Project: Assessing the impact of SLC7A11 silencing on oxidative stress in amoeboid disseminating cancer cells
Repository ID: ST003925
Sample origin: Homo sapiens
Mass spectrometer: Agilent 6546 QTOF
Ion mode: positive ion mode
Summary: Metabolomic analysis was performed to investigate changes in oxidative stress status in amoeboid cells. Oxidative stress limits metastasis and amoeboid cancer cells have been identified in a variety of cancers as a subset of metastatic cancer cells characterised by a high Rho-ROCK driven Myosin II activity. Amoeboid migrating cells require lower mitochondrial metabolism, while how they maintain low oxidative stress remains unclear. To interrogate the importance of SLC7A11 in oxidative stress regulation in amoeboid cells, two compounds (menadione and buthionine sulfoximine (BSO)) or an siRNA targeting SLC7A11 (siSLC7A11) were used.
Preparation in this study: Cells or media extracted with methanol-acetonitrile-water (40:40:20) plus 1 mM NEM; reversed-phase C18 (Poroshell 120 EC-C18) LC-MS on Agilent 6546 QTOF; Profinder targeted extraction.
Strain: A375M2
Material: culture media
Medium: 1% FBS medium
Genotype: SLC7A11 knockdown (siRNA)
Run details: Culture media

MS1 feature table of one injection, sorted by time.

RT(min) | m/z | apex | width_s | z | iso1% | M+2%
8.88 | 148.075 | 6.2e3 | 4 | - | - | -
8.89 | 438.148 | 3.5e4 | 8 | 1 | 19 | -
8.89 | 316.209 | 1.9e4 | 6 | 1 | 21 | -
8.89 | 209.127 | 1.8e4 | 6 | - | - | -
8.89 | 349.065 | 9.0e3 | 9 | - | - | -
8.89 | 422.174 | 6.8e3 | 7 | - | - | -
8.91 | 155.080 | 2.7e4 | 6 | - | - | -
8.91 | 197.378 | 1.1e4 | 6 | - | - | -
8.91 | 716.210 | 1.1e4 | 7 | 1 | 32 | -
8.91 | 352.145 | 9.7e3 | 9 | - | - | -
8.91 | 654.982 | 9.7e3 | 8 | - | - | -
8.91 | 913.075 | 8.1e3 | 6 | - | - | -
8.91 | 676.966 | 7.0e3 | 7 | - | - | -
8.91 | 680.275 | 6.2e3 | 6 | - | - | -
8.93 | 507.226 | 4.7e4 | 6 | 1 | 44 | 21
8.93 | 141.064 | 4.2e4 | 7 | - | - | -
8.93 | 809.291 | 4.1e4 | 5 | 1 | 38 | 15
8.93 | 529.210 | 3.8e4 | 5 | 1 | 43 | 18
8.93 | 765.327 | 3.7e4 | 4 | 1 | 35 | -
8.93 | 545.185 | 3.7e4 | 6 | 1 | 28 | -
8.93 | 787.308 | 3.6e4 | 5 | 1 | 42 | -
8.93 | 815.308 | 3.5e4 | 5 | 1 | 41 | -
8.93 | 479.022 | 3.4e4 | 7 | 1 | 16 | -
8.93 | 699.165 | 3.4e4 | 5 | 1 | 33 | -
8.93 | 126.061 | 3.2e4 | 10 | - | - | -
8.93 | 220.933 | 3.1e4 | 8 | - | - | -
8.93 | 101.070 | 2.8e4 | 6 | - | - | -
8.93 | 179.116 | 2.8e4 | 6 | - | - | -
8.93 | 721.145 | 2.4e4 | 6 | 1 | 35 | 14
8.93 | 441.064 | 2.2e4 | 6 | 1 | 26 | -
8.93 | 303.069 | 2.2e4 | 6 | - | - | -
8.93 | 113.070 | 2.2e4 | 6 | - | - | -
8.93 | 169.096 | 2.2e4 | 7 | - | - | -
8.93 | 162.049 | 2.0e4 | 6 | - | - | -
8.93 | 110.059 | 1.9e4 | 7 | - | - | -
8.93 | 1073.396 | 1.8e4 | 5 | 1 | 45 | -
8.93 | 1057.420 | 1.6e4 | 5 | 1 | 60 | 33
8.93 | 443.053 | 1.6e4 | 8 | 1 | 26 | -
8.93 | 267.063 | 1.5e4 | 6 | - | - | -
8.93 | 494.988 | 1.5e4 | 9 | - | - | -
8.93 | 633.003 | 1.4e4 | 7 | 1 | 21 | -
8.93 | 197.362 | 1.4e4 | 6 | - | - | -
8.93 | 743.127 | 1.2e4 | 6 | - | - | -
8.93 | 737.112 | 1.1e4 | 6 | 1 | 28 | -
8.93 | 128.069 | 1.1e4 | 8 | - | - | -
8.93 | 327.083 | 1.1e4 | 6 | 1 | 20 | -
8.93 | 127.122 | 1.0e4 | 6 | - | - | -
8.93 | 225.121 | 1.0e4 | 6 | - | - | -
8.93 | 567.176 | 9.8e3 | 4 | - | - | -
8.93 | 108.080 | 9.4e3 | 8 | - | - | -
8.93 | 197.395 | 9.3e3 | 6 | - | - | -
8.93 | 771.331 | 8.8e3 | 5 | 1 | 61 | -
8.93 | 979.236 | 8.4e3 | 4 | 1 | 57 | -
8.93 | 125.070 | 8.3e3 | 7 | - | - | -
8.93 | 485.035 | 7.7e3 | 7 | - | - | -
8.93 | 825.264 | 7.7e3 | 5 | 1 | 46 | 47
8.93 | 142.085 | 7.6e3 | 8 | - | - | -
8.93 | 803.275 | 7.5e3 | 6 | - | - | -
8.93 | 765.109 | 7.5e3 | 6 | - | - | -
8.93 | 197.431 | 7.4e3 | 6 | - | - | -
8.93 | 182.103 | 7.2e3 | 7 | - | - | -
8.93 | 100.075 | 6.9e3 | 7 | - | - | -
8.93 | 507.021 | 6.4e3 | 6 | - | - | -
8.93 | 670.951 | 6.3e3 | 8 | - | - | -
8.93 | 201.122 | 6.3e3 | 7 | - | - | -
8.93 | 193.063 | 6.2e3 | 6 | - | - | -
8.93 | 527.196 | 6.2e3 | 4 | - | - | -
8.94 | 311.106 | 2.3e4 | 7 | 1 | 32 | 15
8.94 | 115.085 | 1.3e4 | 7 | - | - | -
8.94 | 501.004 | 1.3e4 | 8 | - | - | -
8.94 | 152.069 | 1.0e4 | 8 | - | - | -
8.94 | 463.046 | 8.9e3 | 8 | 1 | 32 | -
8.94 | 411.035 | 6.5e3 | 7 | - | - | -
8.94 | 197.485 | 6.4e3 | 6 | - | - | -
8.94 | 972.257 | 6.4e3 | 10 | 1 | 44 | 37
8.94 | 170.080 | 6.2e3 | 6 | - | - | -
8.99 | 444.184 | 1.8e4 | 6 | 1 | 30 | -
8.99 | 171.111 | 9.2e3 | 5 | - | - | -
8.99 | 361.133 | 6.9e3 | 3 | - | - | -
8.99 | 119.015 | 6.9e3 | 9 | - | - | -
9.01 | 211.142 | 4.4e4 | 14 | 1 | 17 | -
9.01 | 123.078 | 8.2e3 | 6 | - | - | -
9.03 | 680.188 | 2.7e4 | 16 | - | - | -
9.03 | 198.939 | 1.6e4 | 13 | - | - | -
9.03 | 497.188 | 9.8e3 | 8 | 1 | 29 | -
9.03 | 302.889 | 7.7e3 | 13 | - | - | -
9.03 | 140.949 | 7.5e3 | 14 | - | - | -
9.04 | 390.879 | 2.4e4 | 29 | - | - | -
9.04 | 176.969 | 2.2e4 | 13 | - | - | -
9.04 | 164.984 | 1.4e4 | 7 | - | - | -
9.04 | 117.930 | 1.1e4 | 10 | - | - | -
9.04 | 246.932 | 1.0e4 | 21 | - | - | -
9.04 | 196.915 | 9.9e3 | 21 | - | - | -
9.04 | 218.888 | 9.2e3 | 13 | - | - | -
9.04 | 450.807 | 6.8e3 | 10 | - | - | -
9.06 | 158.959 | 4.5e4 | 13 | - | - | -
9.06 | 116.940 | 2.6e4 | 11 | - | - | -
9.06 | 438.137 | 1.6e4 | 17 | 1 | 18 | -
9.06 | 218.938 | 1.2e4 | 12 | - | - | -
9.06 | 223.140 | 1.2e4 | 8 | - | - | -
9.08 | 450.154 | 1.6e4 | 5 | 1 | 20 | -
9.08 | 694.860 | 1.6e4 | 4 | - | - | -
9.08 | 428.825 | 1.5e4 | 13 | - | - | -
9.08 | 298.868 | 1.3e4 | 11 | - | - | -
9.08 | 695.113 | 1.0e4 | 4 | - | - | -
9.08 | 210.072 | 9.0e3 | 6 | - | - | -
9.08 | 486.635 | 6.8e3 | 12 | - | - | -
9.08 | 561.519 | 6.8e3 | 5 | - | - | -
9.09 | 236.898 | 3.2e4 | 12 | - | - | -
9.09 | 102.925 | 2.6e4 | 11 | - | - | -
9.09 | 180.929 | 1.2e4 | 12 | - | - | -
9.09 | 109.942 | 8.8e3 | 11 | - | - | -
9.09 | 434.841 | 7.4e3 | 23 | - | - | -
9.09 | 599.385 | 6.3e3 | 6 | 1 | 48 | -
9.09 | 118.927 | 6.2e3 | 12 | - | - | -
9.11 | 406.168 | 4.5e4 | 7 | - | - | -
9.11 | 134.095 | 1.4e4 | 7 | - | - | -
9.11 | 258.880 | 6.4e3 | 13 | - | - | -
9.14 | 120.080 | 3.3e4 | 18 | 1 | 13 | -
9.14 | 634.343 | 1.2e4 | 6 | - | - | -
9.14 | 295.126 | 1.0e4 | 8 | - | - | -
9.14 | 634.093 | 7.7e3 | 8 | 2 | 111 | -
9.14 | 346.137 | 7.6e3 | 12 | - | - | -
9.16 | 395.920 | 3.0e4 | 6 | 1 | 13 | -
9.16 | 518.105 | 1.4e4 | 5 | - | - | -
9.16 | 401.937 | 1.3e4 | 7 | - | - | -
9.16 | 182.020 | 1.1e4 | 15 | - | - | -
9.16 | 566.975 | 9.1e3 | 4 | - | - | -
9.16 | 677.125 | 7.5e3 | 4 | - | - | -
9.16 | 287.082 | 6.8e3 | 12 | - | - | -
9.18 | 379.954 | 4.8e4 | 6 | 1 | 10 | -
9.18 | 353.067 | 4.6e4 | 6 | 1 | 15 | -
9.18 | 347.049 | 4.0e4 | 6 | - | - | -
9.18 | 331.072 | 2.2e4 | 12 | 1 | 36 | 30
9.18 | 538.977 | 2.1e4 | 12 | 1 | 16 | -
9.18 | 512.089 | 1.8e4 | 4 | - | - | -
9.18 | 253.061 | 1.5e4 | 11 | - | - | -
9.18 | 339.083 | 1.5e4 | 14 | 1 | 23 | -
9.18 | 365.966 | 1.3e4 | 7 | - | - | -
9.18 | 144.038 | 1.2e4 | 6 | - | - | -
9.18 | 544.993 | 1.2e4 | 5 | - | - | -
9.18 | 143.995 | 1.1e4 | 14 | - | - | -
9.18 | 168.049 | 1.1e4 | 15 | - | - | -
9.18 | 242.915 | 1.1e4 | 9 | - | - | -
9.18 | 617.142 | 9.7e3 | 13 | - | - | -
9.18 | 681.190 | 9.4e3 | 9 | - | - | -
9.18 | 363.978 | 9.3e3 | 6 | - | - | -
9.18 | 496.111 | 9.2e3 | 6 | - | - | -
9.18 | 202.923 | 8.1e3 | 34 | - | - | -
9.18 | 385.970 | 8.0e3 | 7 | - | - | -
9.18 | 718.135 | 7.2e3 | 6 | - | - | -
9.18 | 303.060 | 6.7e3 | 5 | - | - | -
9.18 | 204.001 | 6.5e3 | 5 | - | - | -
9.18 | 577.897 | 6.3e3 | 5 | - | - | -
9.19 | 506.071 | 2.5e4 | 11 | 1 | 24 | -
9.19 | 128.001 | 2.2e4 | 14 | - | - | -
9.19 | 357.074 | 1.8e4 | 14 | - | - | -
9.19 | 490.094 | 1.8e4 | 11 | 1 | 36 | 24
9.19 | 343.985 | 1.6e4 | 13 | - | - | -
9.19 | 468.125 | 1.6e4 | 11 | - | - | -
9.19 | 702.168 | 1.5e4 | 7 | 1 | 22 | -
9.19 | 341.996 | 1.3e4 | 14 | 1 | 29 | -
9.19 | 363.159 | 1.3e4 | 8 | 1 | 21 | -
9.19 | 329.061 | 1.3e4 | 11 | - | - | -
9.19 | 440.110 | 9.4e3 | 14 | 1 | 27 | -
9.19 | 112.977 | 8.3e3 | 14 | - | - | -
9.19 | 501.029 | 7.4e3 | 12 | - | - | -
9.21 | 390.156 | 1.3e4 | 5 | - | - | -
9.21 | 120.988 | 1.2e4 | 13 | - | - | -
9.21 | 100.027 | 1.0e4 | 14 | - | - | -
9.21 | 653.164 | 7.8e3 | 8 | 1 | 49 | -
9.21 | 102.090 | 6.7e3 | 6 | - | - | -
9.23 | 120.043 | 4.6e4 | 6 | - | - | -
9.23 | 351.090 | 4.4e4 | 7 | 1 | 19 | -
9.23 | 635.222 | 2.8e4 | 5 | 1 | 35 | -
9.23 | 105.044 | 2.6e4 | 7 | - | - | -
9.23 | 279.131 | 2.6e4 | 6 | 1 | 18 | -
9.23 | 631.186 | 2.3e4 | 7 | 1 | 35 | -
9.23 | 651.192 | 1.9e4 | 5 | 1 | 31 | -
9.23 | 100.010 | 1.8e4 | 13 | - | - | -
9.23 | 664.092 | 1.8e4 | 8 | 1 | 35 | -
9.23 | 118.064 | 1.7e4 | 7 | - | - | -
9.23 | 849.130 | 1.3e4 | 5 | 1 | 37 | -
9.23 | 543.016 | 1.2e4 | 8 | - | - | -
9.23 | 127.064 | 1.2e4 | 14 | - | - | -
9.23 | 117.056 | 1.0e4 | 6 | - | - | -
9.23 | 696.998 | 9.8e3 | 7 | - | - | -
9.23 | 233.126 | 9.2e3 | 5 | - | - | -
9.23 | 669.132 | 8.8e3 | 7 | 1 | 52 | -
9.23 | 718.979 | 8.6e3 | 7 | 1 | 57 | -
9.23 | 133.051 | 7.9e3 | 5 | - | - | -
9.23 | 507.048 | 7.5e3 | 7 | - | - | -
9.23 | 811.175 | 7.3e3 | 5 | - | - | -
9.23 | 494.135 | 6.5e3 | 7 | - | - | -
9.23 | 527.045 | 6.3e3 | 6 | - | - | -
9.23 | 812.184 | 6.2e3 | 6 | - | - | -
9.24 | 593.211 | 4.4e4 | 13 | 1 | 27 | 10
9.24 | 198.951 | 2.8e4 | 12 | - | - | -
9.24 | 615.193 | 2.8e4 | 9 | 1 | 34 | 13
9.24 | 794.249 | 2.7e4 | 5 | 1 | 35 | -
9.24 | 827.154 | 2.5e4 | 5 | 1 | 40 | -
9.24 | 106.064 | 2.3e4 | 5 | - | - | -
9.24 | 121.064 | 2.3e4 | 5 | - | - | -
9.24 | 162.090 | 2.2e4 | 5 | - | - | -
9.24 | 108.055 | 2.0e4 | 6 | - | - | -
9.24 | 103.053 | 1.6e4 | 12 | - | - | -
9.24 | 505.058 | 1.5e4 | 7 | - | - | -
9.24 | 957.311 | 1.3e4 | 4 | - | - | -
9.24 | 345.074 | 1.2e4 | 7 | - | - | -
9.24 | 118.040 | 1.1e4 | 6 | - | - | -
9.24 | 686.071 | 1.1e4 | 8 | - | - | -
9.24 | 137.058 | 1.1e4 | 6 | - | - | -
9.24 | 208.095 | 9.2e3 | 5 | - | - | -
9.24 | 428.163 | 9.1e3 | 7 | - | - | -
9.24 | 174.022 | 8.6e3 | 11 | - | - | -
9.24 | 116.048 | 7.4e3 | 5 | - | - | -
9.24 | 702.039 | 7.1e3 | 7 | - | - | -
9.24 | 289.116 | 6.8e3 | 5 | - | - | -
9.24 | 845.094 | 6.5e3 | 8 | - | - | -
9.26 | 243.168 | 2.0e4 | 5 | - | - | -
9.26 | 289.173 | 1.8e4 | 5 | - | - | -
9.26 | 181.059 | 1.0e4 | 9 | - | - | -
9.26 | 471.350 | 8.7e3 | 4 | - | - | -
9.26 | 510.111 | 8.6e3 | 8 | - | - | -
9.26 | 631.157 | 7.5e3 | 8 | - | - | -
9.26 | 197.088 | 7.4e3 | 4 | - | - | -
9.26 | 380.085 | 6.3e3 | 14 | - | - | -
9.26 | 202.106 | 6.2e3 | 5 | - | - | -
9.28 | 265.101 | 1.2e4 | 12 | - | - | -
9.28 | 422.137 | 1.1e4 | 6 | - | - | -
9.28 | 142.014 | 6.5e3 | 13 | - | - | -
9.29 | 281.078 | 3.9e4 | 12 | - | - | -
9.29 | 167.049 | 3.1e4 | 13 | - | - | -
9.29 | 220.933 | 2.9e4 | 15 | - | - | -
9.29 | 438.094 | 2.7e4 | 9 | 1 | 17 | -
9.29 | 138.029 | 1.9e4 | 14 | - | - | -
9.29 | 338.077 | 1.8e4 | 9 | - | - | -
9.29 | 523.002 | 1.1e4 | 6 | - | - | -
9.29 | 331.084 | 7.5e3 | 16 | - | - | -
9.29 | 566.975 | 7.0e3 | 4 | - | - | -
9.31 | 122.044 | 3.7e4 | 14 | - | - | -
9.31 | 408.166 | 2.8e4 | 9 | 1 | 28 | -
9.31 | 390.130 | 1.7e4 | 9 | - | - | -
9.31 | 512.088 | 1.5e4 | 5 | - | - | -
9.31 | 112.006 | 1.1e4 | 14 | - | - | -
9.31 | 330.063 | 1.1e4 | 11 | - | - | -
9.31 | 518.105 | 1.1e4 | 5 | - | - | -
9.31 | 124.059 | 9.1e3 | 14 | - | - | -
9.31 | 412.111 | 7.2e3 | 9 | - | - | -
9.31 | 407.954 | 7.1e3 | 5 | - | - | -
9.31 | 124.041 | 6.8e3 | 4 | - | - | -
9.33 | 779.938 | 2.2e4 | 5 | 2 | 110 | -
9.33 | 543.175 | 1.1e4 | 8 | - | - | -
9.33 | 457.262 | 1.1e4 | 9 | 1 | 29 | -
9.33 | 520.293 | 8.2e3 | 6 | 3 | 99 | -
9.33 | 261.088 | 7.9e3 | 10 | - | - | -
9.34 | 559.170 | 8.7e3 | 10 | - | - | -
9.34 | 372.173 | 7.7e3 | 11 | - | - | -
9.34 | 144.079 | 7.2e3 | 9 | - | - | -
9.36 | 114.090 | 1.8e4 | 9 | - | - | -
9.36 | 740.391 | 8.3e3 | 5 | - | - | -
9.38 | 434.123 | 2.8e4 | 6 | - | - | -
9.38 | 316.209 | 2.6e4 | 5 | - | - | -
9.38 | 497.188 | 1.3e4 | 7 | 1 | 34 | -
9.38 | 428.826 | 1.2e4 | 7 | - | - | -
9.38 | 298.868 | 1.1e4 | 7 | - | - | -
9.38 | 246.932 | 8.5e3 | 12 | - | - | -
9.38 | 501.313 | 6.5e3 | 4 | 2 | 57 | -
9.38 | 302.889 | 6.5e3 | 8 | - | - | -
9.38 | 305.081 | 6.3e3 | 6 | - | - | -
9.39 | 158.959 | 3.7e4 | 8 | - | - | -
9.39 | 330.082 | 2.7e4 | 8 | 2 | 33 | -
9.39 | 236.898 | 2.2e4 | 9 | - | - | -
9.39 | 620.209 | 2.1e4 | 8 | - | - | -
9.39 | 102.924 | 2.1e4 | 7 | - | - | -
9.39 | 176.969 | 2.0e4 | 8 | - | - | -
9.39 | 116.940 | 1.6e4 | 8 | - | - | -
9.39 | 665.172 | 1.5e4 | 8 | - | - | -
9.39 | 256.113 | 1.1e4 | 5 | - | - | -
9.39 | 180.928 | 1.0e4 | 7 | - | - | -
9.39 | 214.926 | 9.7e3 | 9 | - | - | -
9.39 | 627.053 | 6.9e3 | 4 | - | - | -
9.39 | 109.942 | 6.6e3 | 8 | - | - | -
9.41 | 690.227 | 4.2e4 | 8 | 1 | 30 | 11
9.41 | 406.168 | 2.5e4 | 6 | - | - | -
9.41 | 659.158 | 2.1e4 | 10 | 1 | 25 | -
9.41 | 835.118 | 1.4e4 | 10 | 1 | 29 | -
9.41 | 712.206 | 1.1e4 | 9 | - | - | -
9.41 | 218.938 | 1.1e4 | 8 | - | - | -
9.41 | 198.939 | 1.1e4 | 10 | - | - | -
9.41 | 367.122 | 1.1e4 | 8 | - | - | -
9.41 | 117.930 | 7.7e3 | 7 | - | - | -
9.41 | 415.095 | 7.2e3 | 4 | - | - | -
9.41 | 425.210 | 6.4e3 | 8 | - | - | -
9.43 | 187.095 | 3.9e4 | 5 | 1 | 9 | -
9.43 | 243.085 | 2.8e4 | 5 | - | - | -
9.43 | 407.261 | 7.9e3 | 3 | - | - | -
9.44 | 501.174 | 4.9e4 | 10 | 1 | 23 | 9
9.44 | 523.155 | 3.5e4 | 4 | 1 | 21 | -
9.44 | 351.090 | 2.5e4 | 4 | - | - | -
9.44 | 345.075 | 2.2e4 | 4 | - | - | -
9.44 | 506.291 | 2.2e4 | 5 | - | - | -
9.44 | 521.036 | 2.2e4 | 4 | - | - | -
9.44 | 322.134 | 1.9e4 | 5 | - | - | -
9.44 | 341.111 | 1.4e4 | 4 | - | - | -
9.44 | 454.126 | 1.4e4 | 5 | - | - | -
9.44 | 369.110 | 1.3e4 | 4 | - | - | -
9.44 | 407.183 | 1.2e4 | 7 | - | - | -
9.44 | 857.686 | 1.0e4 | 4 | 2 | 68 | -
9.44 | 651.192 | 9.9e3 | 4 | - | - | -
9.44 | 355.170 | 9.6e3 | 4 | - | - | -
9.44 | 857.936 | 7.9e3 | 4 | - | - | -
9.46 | 251.100 | 4.2e4 | 6 | 1 | 13 | -
9.46 | 635.226 | 4.1e4 | 4 | 1 | 33 | -
9.46 | 289.173 | 3.8e4 | 5 | - | - | -
9.46 | 147.043 | 3.8e4 | 5 | - | - | -
9.46 | 243.168 | 3.4e4 | 5 | - | - | -
9.46 | 905.250 | 2.4e4 | 5 | 1 | 53 | -
9.46 | 108.055 | 2.4e4 | 4 | - | - | -
9.46 | 146.058 | 2.2e4 | 5 | - | - | -
9.46 | 106.064 | 1.9e4 | 5 | - | - | -
9.46 | 105.044 | 1.8e4 | 5 | - | - | -
9.46 | 118.064 | 1.8e4 | 6 | - | - | -
9.46 | 279.132 | 1.6e4 | 6 | - | - | -
9.46 | 605.149 | 1.6e4 | 5 | - | - | -
9.46 | 162.090 | 1.4e4 | 6 | - | - | -
9.46 | 118.040 | 1.2e4 | 5 | - | - | -
9.46 | 759.121 | 1.0e4 | 3 | - | - | -
9.46 | 1181.388 | 1.0e4 | 4 | 1 | 46 | -
9.46 | 233.126 | 1.0e4 | 5 | - | - | -
9.46 | 117.056 | 9.1e3 | 5 | - | - | -
9.46 | 133.051 | 8.7e3 | 5 | - | - | -
9.46 | 375.101 | 7.9e3 | 4 | - | - | -
9.46 | 484.308 | 7.7e3 | 4 | - | - | -
9.46 | 277.067 | 7.6e3 | 5 | - | - | -
9.46 | 145.064 | 7.5e3 | 5 | - | - | -
9.46 | 326.114 | 7.2e3 | 7 | - | - | -
9.46 | 397.204 | 7.0e3 | 5 | - | - | -
9.46 | 202.105 | 6.8e3 | 4 | - | - | -
9.46 | 229.152 | 6.7e3 | 4 | - | - | -
9.46 | 1143.246 | 6.5e3 | 5 | - | - | -
9.46 | 283.071 | 6.2e3 | 7 | - | - | -
9.48 | 372.119 | 4.7e4 | 6 | - | - | -
9.48 | 144.064 | 2.1e4 | 6 | - | - | -
9.48 | 121.064 | 1.5e4 | 6 | - | - | -
9.48 | 996.316 | 1.1e4 | 18 | 1 | 56 | -
9.48 | 130.158 | 1.0e4 | 4 | - | - | -
9.48 | 1319.302 | 6.9e3 | 5 | - | - | -
9.48 | 761.106 | 6.7e3 | 6 | - | - | -
9.48 | 116.048 | 6.7e3 | 5 | - | - | -
9.49 | 155.080 | 1.3e4 | 12 | - | - | -
9.49 | 798.067 | 6.2e3 | 6 | - | - | -
9.51 | 155.116 | 4.9e4 | 7 | - | - | -
9.51 | 143.080 | 3.2e4 | 7 | - | - | -
9.51 | 124.074 | 2.1e4 | 7 | - | - | -
9.51 | 215.137 | 1.5e4 | 9 | - | - | -
9.51 | 113.070 | 8.1e3 | 10 | - | - | -
9.51 | 144.101 | 7.6e3 | 11 | - | - | -
9.51 | 290.100 | 7.4e3 | 4 | - | - | -
9.53 | 169.132 | 4.0e4 | 7 | 1 | 12 | -
9.53 | 141.065 | 1.6e4 | 6 | - | - | -
9.53 | 110.059 | 1.6e4 | 14 | - | - | -
9.53 | 987.501 | 1.5e4 | 6 | 2 | 113 | -
9.53 | 987.752 | 1.3e4 | 7 | 2 | 73 | -
9.53 | 179.116 | 9.7e3 | 6 | - | - | -
9.53 | 790.403 | 8.4e3 | 6 | - | - | -
9.53 | 101.070 | 8.0e3 | 5 | - | - | -
9.53 | 790.201 | 7.6e3 | 5 | - | - | -
9.53 | 790.605 | 7.5e3 | 6 | - | - | -
9.53 | 987.247 | 6.7e3 | 6 | - | - | -
9.54 | 198.100 | 7.4e3 | 4 | - | - | -
9.56 | 227.100 | 3.4e4 | 6 | 1 | 15 | -
9.56 | 169.096 | 2.6e4 | 6 | - | - | -
9.56 | 247.108 | 1.9e4 | 5 | - | - | -
9.56 | 297.085 | 1.6e4 | 6 | - | - | -
9.56 | 309.102 | 1.5e4 | 7 | - | - | -
9.56 | 199.106 | 1.2e4 | 5 | - | - | -
9.56 | 176.072 | 8.9e3 | 6 | - | - | -
9.56 | 1682.041 | 7.7e3 | 14 | 1 | 64 | -
9.56 | 199.070 | 7.0e3 | 7 | - | - | -
9.56 | 153.064 | 6.8e3 | 8 | - | - | -
9.58 | 202.051 | 2.8e4 | 8 | - | - | -
9.58 | 139.085 | 1.8e4 | 6 | - | - | -
9.58 | 561.495 | 1.6e4 | 16 | 2 | 36 | -
9.58 | 372.107 | 7.6e3 | 10 | - | - | -
9.58 | 184.063 | 7.4e3 | 10 | - | - | -
9.59 | 362.238 | 1.6e4 | 8 | 1 | 23 | -
9.59 | 313.082 | 1.2e4 | 22 | - | - | -
9.59 | 343.096 | 1.1e4 | 10 | - | - | -
9.59 | 561.552 | 9.3e3 | 16 | 3 | 94 | -
9.59 | 991.255 | 6.5e3 | 4 | - | - | -
9.61 | 669.485 | 2.3e4 | 6 | 1 | 45 | -
9.61 | 562.113 | 1.9e4 | 11 | - | - | -
9.61 | 562.072 | 1.5e4 | 9 | 1 | 36 | -
9.61 | 564.235 | 1.3e4 | 11 | - | - | -
9.61 | 562.088 | 1.3e4 | 13 | - | - | -
9.61 | 562.049 | 1.3e4 | 10 | 1 | 35 | -
9.61 | 562.007 | 1.2e4 | 5 | - | - | -
9.61 | 561.986 | 1.2e4 | 10 | - | - | -
9.61 | 562.024 | 1.1e4 | 13 | 1 | 44 | -
